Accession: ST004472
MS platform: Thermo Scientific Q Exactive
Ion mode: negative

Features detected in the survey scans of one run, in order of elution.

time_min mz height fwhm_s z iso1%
13.10 223.020 1.1e5 60 - -
13.10 217.104 5.9e4 16 - -
13.12 299.006 2.6e5 19 1 8
13.12 143.991 1.2e5 40 - -
13.12 283.028 1.0e5 21 - -
13.12 338.998 8.2e4 19 - -
13.12 115.003 8.1e4 9 - -
13.15 132.982 4.0e5 85 - -
13.15 256.995 2.6e5 21 - -
13.15 90.971 1.9e5 38 - -
13.15 381.009 1.0e5 18 - -
13.15 374.992 8.7e4 16 - -
13.15 359.015 5.9e4 13 - -
13.20 174.954 5.8e4 41 - -
13.20 123.946 4.9e4 26 - -
13.22 219.007 7.8e4 72 - -
13.22 186.052 4.4e4 10 - -
13.24 88.040 1.0e5 13 - -
13.24 141.070 9.3e4 25 - -
13.24 298.022 8.6e4 27 - -
13.24 217.104 8.2e4 39 - -
13.24 135.050 5.4e4 75 - -
13.27 145.050 3.1e5 10 - -
13.27 174.008 1.8e5 27 - -
13.27 222.036 7.6e4 29 - -
13.27 202.033 7.1e4 26 - -
13.29 201.071 1.5e5 23 - -
13.29 303.131 1.5e5 19 - -
13.29 103.956 1.3e5 96 - -
13.29 476.117 1.1e5 17 - -
13.29 158.043 1.1e5 26 - -
13.29 400.131 1.1e5 14 - -
13.29 281.073 1.0e5 23 - -
13.29 417.080 9.3e4 24 - -
13.29 293.028 7.2e4 24 - -
13.29 317.129 6.5e4 19 - -
13.29 145.062 6.2e4 25 - -
13.29 357.059 6.1e4 24 - -
13.29 335.062 4.5e4 20 - -
13.29 167.997 4.5e4 27 - -
13.32 276.040 4.4e5 23 - -
13.32 275.056 2.3e5 20 - -
13.32 335.077 2.1e5 19 - -
13.32 394.114 1.7e5 13 - -
13.32 293.015 1.5e5 24 1 20
13.32 319.099 1.1e5 20 - -
13.32 376.110 9.7e4 21 - -
13.32 256.085 7.2e4 23 - -
13.32 535.153 7.1e4 14 - -
13.32 302.119 6.9e4 20 - -
13.32 416.096 6.3e4 17 - -
13.32 287.103 5.6e4 7 - -
13.32 286.042 5.4e4 20 - -
13.32 314.945 5.2e4 56 - -
13.34 176.009 1.2e5 24 - -
13.34 237.109 1.1e5 17 - -
13.34 214.039 8.7e4 23 - -
13.34 341.094 7.5e4 21 - -
13.34 125.854 5.5e4 27 - -
13.36 216.019 3.2e5 24 1 8
13.36 202.026 2.7e5 75 - -
13.36 146.908 2.3e5 105 - -
13.36 77.015 2.0e5 14 - -
13.36 92.975 1.9e5 101 - -
13.36 260.062 1.4e5 24 - -
13.36 190.037 1.0e5 26 - -
13.36 350.122 1.0e5 14 - -
13.36 200.041 8.5e4 26 - -
13.36 221.800 4.3e4 19 - -
13.36 441.193 4.3e4 11 - -
13.36 137.986 4.2e4 31 - -
13.36 171.020 4.1e4 68 - -
13.39 215.837 4.6e5 96 - -
13.39 217.835 2.2e5 93 - -
13.39 338.004 1.6e5 13 - -
13.39 385.131 1.6e5 14 - -
13.39 220.996 1.4e5 72 - -
13.39 398.123 1.2e5 23 - -
13.39 285.120 1.2e5 9 - -
13.39 249.016 9.7e4 13 - -
13.39 316.052 8.7e4 23 - -
13.39 125.944 6.1e4 36 - -
13.39 236.879 5.1e4 50 - -
13.39 425.123 5.1e4 27 - -
13.39 349.119 5.0e4 11 - -
13.39 238.877 4.2e4 43 - -
13.39 440.101 4.0e4 11 - -
13.41 305.079 2.0e5 14 - -
13.41 162.068 1.1e5 10 - -
13.41 246.041 1.0e5 16 - -
13.41 144.066 4.4e4 98 - -
13.43 214.833 2.9e5 26 - -
13.43 143.071 1.2e5 142 - -
13.43 369.993 8.2e4 23 - -
13.43 342.065 4.6e4 26 - -
13.43 130.051 4.5e4 81 - -
13.43 100.040 4.3e4 27 - -
13.43 196.028 4.2e4 20 - -
13.43 145.098 4.2e4 44 - -
13.43 161.045 4.2e4 26 - -
13.43 197.994 4.1e4 44 - -
13.46 237.950 5.3e4 51 - -
13.46 125.855 5.2e4 19 - -
13.46 127.040 4.4e4 126 - -
13.46 125.945 4.2e4 11 - -
13.46 114.897 4.1e4 33 - -
13.48 212.834 3.3e5 29 - -
13.48 77.015 1.8e5 23 - -
13.48 216.830 9.8e4 24 - -
13.48 116.035 7.7e4 70 - -
13.51 205.867 1.7e5 78 - -
13.51 232.924 8.6e4 59 - -
13.51 123.858 7.4e4 36 - -
13.51 282.057 7.2e4 29 - -
13.51 175.995 7.0e4 75 - -
13.51 252.978 5.9e4 40 - -
13.51 74.988 4.5e4 44 - -
13.51 155.947 4.3e4 72 - -
13.51 102.038 4.3e4 84 - -
13.53 195.088 3.0e5 9 - -
13.53 232.979 1.5e5 74 - -
13.53 250.981 1.3e5 40 - -
13.53 160.025 1.3e5 7 - -
13.53 358.043 9.2e4 29 - -
13.53 221.030 9.0e4 37 - -
13.53 356.171 6.8e4 44 - -
13.53 190.003 4.5e4 11 - -
13.53 332.111 4.4e4 7 - -
13.55 196.994 4.0e5 65 - -
13.55 154.947 4.0e5 77 - -
13.55 208.934 2.2e5 80 - -
13.55 247.990 1.1e5 40 - -
13.55 232.014 9.9e4 13 - -
13.55 210.931 9.2e4 80 - -
13.55 234.975 8.4e4 92 - -
13.55 173.957 8.2e4 31 - -
13.55 156.028 7.4e4 11 - -
13.55 76.012 6.5e4 99 - -
13.55 199.055 6.2e4 10 - -
13.55 216.036 5.5e4 14 - -
13.55 147.030 4.4e4 30 - -
13.58 334.177 1.6e5 11 1 20
13.60 103.040 1.2e5 72 - -
13.60 74.045 7.4e4 16 - -
13.60 127.051 6.8e4 13 - -
13.60 110.036 5.2e4 49 - -
13.60 472.207 5.1e4 18 - -
13.62 111.020 3.6e5 101 - -
13.62 128.035 1.8e5 14 - -
13.62 242.097 1.8e5 16 - -
13.62 140.963 8.4e4 27 - -
13.62 216.900 7.2e4 27 - -
13.62 125.035 4.0e4 145 - -
13.65 272.108 3.4e5 10 - -
13.65 104.001 1.6e5 6 - -
13.65 102.056 1.6e5 16 - -
13.65 116.888 1.1e5 7 - -
13.65 194.818 1.1e5 7 - -
13.65 355.978 6.5e4 58 - -
13.65 261.040 6.4e4 14 - -
13.65 403.064 4.8e4 14 - -
13.65 271.105 4.1e4 7 - -
13.67 245.075 4.0e5 14 1 8
13.67 290.119 2.6e5 14 - -
13.67 189.013 2.4e5 14 - -
13.67 104.069 2.2e5 6 - -
13.67 279.000 9.2e4 27 - -
13.67 321.061 5.8e4 14 - -
13.67 100.004 5.7e4 104 - -
13.67 200.023 4.5e4 16 - -
13.70 320.047 3.2e5 39 - -
13.70 305.084 4.0e4 13 - -
13.72 116.921 1.3e5 17 - -
13.72 462.114 1.1e5 9 - -
13.72 141.070 8.0e4 38 - -
13.72 197.567 7.4e4 6 - -
13.72 123.946 5.7e4 64 - -
13.72 74.004 4.8e4 10 - -
13.74 231.059 3.9e5 14 1 6
13.74 202.028 1.5e5 67 - -
13.74 316.116 1.1e5 7 - -
13.74 458.191 1.0e5 13 - -
13.74 156.998 8.2e4 99 - -
13.74 389.126 6.9e4 18 - -
13.74 159.023 6.9e4 37 - -
13.74 248.973 6.5e4 132 - -
13.74 217.106 6.0e4 21 - -
13.77 104.001 2.2e5 10 - -
13.77 262.024 2.1e5 14 - -
13.77 285.001 1.7e5 17 - -
13.77 234.958 1.6e5 16 - -
13.77 118.010 1.2e5 10 - -
13.77 141.960 7.5e4 13 - -
13.77 246.047 6.8e4 16 - -
13.77 307.046 5.8e4 13 - -
13.77 161.994 4.9e4 13 - -
13.77 389.049 4.6e4 10 - -
13.79 203.023 3.1e5 69 1 9
13.79 186.038 3.0e5 16 - -
13.79 194.819 2.2e5 11 - -
13.79 116.888 1.8e5 11 - -
13.79 202.003 1.8e5 14 - -
13.79 159.992 1.1e5 13 - -
13.79 134.844 9.2e4 16 - -
13.79 415.141 8.5e4 18 - -
13.79 140.963 8.0e4 14 - -
13.79 471.084 7.7e4 10 - -
13.79 216.901 7.0e4 13 - -
13.79 105.032 5.9e4 14 - -
13.79 144.028 5.7e4 17 - -
13.79 186.026 5.4e4 16 - -
13.79 208.020 5.4e4 13 - -
13.79 114.897 5.0e4 36 - -
13.81 314.930 4.6e5 17 - -
13.81 290.894 7.7e4 14 - -
13.81 344.027 7.5e4 14 - -
13.81 247.024 6.7e4 13 - -
13.81 214.048 5.6e4 6 - -
13.81 284.006 5.0e4 14 - -
13.81 96.977 5.0e4 8 - -
13.81 174.934 4.6e4 14 - -
13.81 243.953 4.0e4 10 - -
13.84 132.923 2.1e5 17 - -
13.84 350.860 1.5e5 11 1 21
13.84 193.911 1.0e5 33 - -
13.84 177.903 8.3e4 14 - -
13.86 196.902 4.5e5 18 - -
13.86 118.927 3.8e5 24 - -
13.86 161.913 3.7e5 6 - -
13.86 196.904 3.3e5 16 - -
13.86 88.988 2.0e5 6 - -
13.86 77.015 1.9e5 7 - -
13.86 100.933 1.7e5 21 - -
13.86 223.984 1.6e5 4 - -
13.86 176.895 1.6e5 17 - -
13.86 270.888 1.3e5 11 - -
13.86 100.926 1.2e5 24 - -
13.86 85.999 1.1e5 105 - -
13.86 240.870 9.6e4 11 - -
13.86 97.931 5.9e4 25 - -
13.86 316.890 5.6e4 10 - -
13.86 200.945 5.4e4 10 - -
13.86 101.924 4.4e4 21 - -
13.88 132.900 3.8e5 24 - -
13.88 336.858 1.6e5 7 - -
13.88 292.836 1.2e5 8 - -
13.88 94.972 7.5e4 87 - -
13.88 138.890 7.0e4 21 - -
13.88 112.937 4.9e4 17 - -
13.88 110.025 4.5e4 136 - -
13.88 216.901 4.4e4 28 - -
13.91 254.949 3.7e5 8 - -
13.91 175.937 2.2e5 7 - -
13.91 274.862 1.8e5 6 - -
13.91 178.950 1.5e5 10 - -
13.91 218.905 1.0e5 8 - -
13.91 198.919 9.5e4 6 - -
13.91 232.874 8.9e4 7 - -
13.91 171.910 7.5e4 7 - -
13.91 131.071 7.0e4 142 - -
13.91 318.149 6.9e4 7 - -
13.91 114.019 6.8e4 143 - -
13.91 227.830 6.2e4 8 - -
13.91 352.823 5.9e4 7 - -
13.91 256.852 4.7e4 6 - -
13.91 207.865 4.7e4 34 - -
13.91 224.835 4.3e4 7 - -
13.91 187.905 4.1e4 8 - -
13.93 257.845 4.6e5 6 - -
13.93 276.842 4.0e5 6 - -
13.93 254.894 3.7e5 6 - -
13.93 292.895 3.5e5 7 - -
13.93 314.877 2.8e5 7 - -
13.93 176.916 2.7e5 6 - -
13.93 236.883 2.5e5 6 - -
13.93 198.881 2.5e5 7 - -
13.93 118.942 2.0e5 8 - -
13.93 178.963 1.8e5 8 - -
13.93 180.882 1.7e5 6 - -
13.93 136.892 1.6e5 7 - -
13.93 198.883 1.5e5 7 - -
13.93 261.837 1.4e5 6 - -
13.93 314.864 1.4e5 7 - -
13.93 98.987 1.0e5 6 - -
13.93 177.888 1.0e5 6 - -
13.93 117.055 8.7e4 142 - -
13.93 98.924 8.3e4 6 - -
13.93 412.844 7.6e4 6 - -
13.93 178.844 6.7e4 8 - -
13.93 181.878 6.6e4 6 - -
13.93 332.837 6.6e4 6 - -
13.93 100.960 6.6e4 7 - -
13.93 238.971 6.1e4 7 - -
13.93 198.927 5.5e4 6 - -
13.93 181.881 4.5e4 6 - -
13.95 143.915 4.2e5 11 - -
13.95 129.055 3.8e5 304 - -
13.95 203.869 1.9e5 77 - -
13.95 156.926 1.5e5 11 - -
13.95 276.918 5.9e4 7 - -
13.95 152.917 5.9e4 8 - -
13.95 176.941 5.6e4 7 - -
13.95 251.867 5.5e4 6 - -
13.95 350.172 4.7e4 8 - -
13.95 112.999 4.5e4 99 - -
13.98 320.827 2.5e5 4 - -
13.98 77.015 1.9e5 10 - -
13.98 318.826 1.2e5 4 - -
13.98 317.828 1.1e5 4 - -
13.98 322.829 8.9e4 4 - -
13.98 110.036 4.3e4 48 - -
13.98 372.808 4.3e4 8 - -
13.98 144.915 4.0e4 11 - -
14.00 196.902 4.5e5 6 - -
14.00 273.883 3.8e5 4 - -
14.00 218.942 3.2e5 6 - -
14.00 314.930 2.9e5 4 - -
14.00 237.952 2.7e5 6 - -
14.00 133.014 2.0e5 14 - -
14.00 196.904 1.9e5 4 - -
14.00 274.879 1.9e5 4 - -
14.00 240.870 1.6e5 6 - -
14.00 234.872 1.4e5 6 - -
14.00 116.888 1.4e5 13 - -
14.00 238.870 1.3e5 6 - -
14.00 166.014 1.2e5 33 - -
14.00 176.895 1.2e5 4 - -
14.00 234.958 9.7e4 7 - -
14.00 134.845 9.2e4 13 - -
14.00 134.945 7.2e4 7 - -
14.00 239.958 5.0e4 6 - -
14.00 292.905 4.3e4 7 - -
14.00 138.970 4.1e4 13 - -
14.02 134.916 1.3e5 7 - -
14.02 200.023 7.5e4 6 - -
14.02 204.904 4.9e4 18 - -
14.05 194.937 2.8e5 10 - -
14.05 204.986 2.4e5 13 - -
14.05 156.895 1.0e5 13 - -
14.05 161.894 7.5e4 17 - -
14.05 278.981 7.4e4 6 - -
14.05 159.023 7.1e4 18 - -
14.05 158.893 6.9e4 11 - -
14.05 242.051 5.5e4 10 - -
14.07 284.098 4.3e5 7 - -
14.07 298.114 2.7e5 7 - -
14.07 162.893 2.0e5 17 - -
14.07 247.033 2.0e5 7 - -
14.07 261.049 1.8e5 8 - -
14.07 160.892 1.3e5 17 - -
14.07 219.002 1.2e5 11 - -
14.07 159.893 1.2e5 18 - -
14.07 232.893 1.1e5 11 - -
14.07 164.895 7.8e4 17 - -
14.07 215.033 5.0e4 8 - -
14.07 275.065 4.6e4 18 - -
14.07 160.001 4.4e4 26 - -
14.10 161.045 2.8e5 10 - -
14.10 198.905 4.6e4 17 - -
14.10 202.903 4.0e4 16 - -
14.12 286.177 1.6e5 11 - -
14.12 159.052 1.3e5 18 - -
14.12 157.013 9.8e4 7 - -
14.12 128.045 7.4e4 114 - -
14.12 158.057 7.4e4 17 - -
14.12 203.991 7.2e4 28 - -
14.12 337.054 6.2e4 10 - -
14.12 277.033 6.1e4 6 - -
14.12 125.024 5.1e4 11 - -
14.12 97.976 5.0e4 10 - -
14.12 375.010 4.6e4 7 - -
14.14 160.949 2.3e5 30 - -
14.14 135.045 2.1e5 48 - -
14.14 330.870 1.2e5 13 - -
14.14 299.002 1.0e5 18 - -
14.14 134.943 1.0e5 14 - -
14.14 238.859 7.8e4 24 3 41
14.14 216.994 7.2e4 23 - -
14.14 149.024 6.9e4 140 - -
14.14 139.975 5.9e4 17 - -
14.14 336.817 5.4e4 26 - -
14.14 370.946 5.2e4 13 - -
14.17 212.957 4.2e5 14 - -
14.17 236.861 4.2e5 20 - -
14.17 132.946 3.3e5 14 - -
14.17 216.028 3.3e5 17 - -
14.17 350.869 2.7e5 11 - -
14.17 314.980 2.5e5 18 - -
14.17 334.838 2.4e5 17 - -
14.17 159.938 1.7e5 10 - -
14.17 143.970 1.5e5 13 - -
14.17 506.887 1.3e5 10 - -
14.17 174.934 1.2e5 16 - -
14.17 412.957 1.0e5 13 - -
14.17 272.969 9.7e4 23 - -
14.17 550.877 9.7e4 7 - -
14.17 448.846 9.3e4 10 - -
14.17 172.001 8.5e4 14 - -
14.17 396.857 7.1e4 11 - -
14.17 159.965 6.7e4 30 - -
